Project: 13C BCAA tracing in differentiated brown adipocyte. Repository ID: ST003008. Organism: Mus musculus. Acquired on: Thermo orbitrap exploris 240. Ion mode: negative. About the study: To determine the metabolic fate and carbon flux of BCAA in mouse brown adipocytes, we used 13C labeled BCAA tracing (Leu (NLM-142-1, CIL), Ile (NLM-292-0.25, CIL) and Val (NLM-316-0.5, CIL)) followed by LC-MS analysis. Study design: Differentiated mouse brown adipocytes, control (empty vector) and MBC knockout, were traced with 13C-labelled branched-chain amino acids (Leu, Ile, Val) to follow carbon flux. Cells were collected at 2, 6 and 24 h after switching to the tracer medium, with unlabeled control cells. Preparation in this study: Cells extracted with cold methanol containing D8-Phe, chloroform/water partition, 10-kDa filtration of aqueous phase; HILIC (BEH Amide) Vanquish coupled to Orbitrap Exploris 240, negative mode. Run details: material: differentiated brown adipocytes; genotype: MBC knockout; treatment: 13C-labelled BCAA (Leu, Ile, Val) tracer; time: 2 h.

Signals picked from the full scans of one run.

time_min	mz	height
0.95	308.063	1.2e5
0.95	89.043	1.1e5
0.95	476.278	1.0e5
0.95	325.035	9.7e4
0.95	145.051	6.6e4
0.96	171.139	7.6e5
0.96	190.942	4.8e5
0.96	106.041	3.7e5
0.96	106.078	3.0e5
0.96	185.155	2.8e5
0.96	335.010	2.7e5
0.96	223.061	2.7e5
0.96	137.941	2.2e5
0.96	231.064	1.7e5
0.96	337.007	1.4e5
0.96	273.111	1.1e5
0.96	327.032	8.9e4
0.96	184.938	8.6e4
0.96	433.991	7.4e4
0.96	335.171	7.0e4
0.96	155.108	6.8e4
0.96	120.020	6.7e4
0.98	203.962	5.6e5
0.98	344.219	4.7e5
0.98	205.960	4.2e5
0.98	113.991	2.0e5
0.98	203.056	1.8e5
0.98	307.176	1.7e5
0.98	340.996	1.5e5
0.98	332.994	1.2e5
0.98	253.040	1.1e5
0.98	346.013	1.0e5
0.98	112.052	7.8e4
0.98	507.079	7.5e4
0.98	404.975	7.4e4
0.99	207.087	2.2e5
0.99	364.988	2.0e5
0.99	190.958	2.0e5
0.99	351.010	1.8e5
0.99	560.955	1.6e5
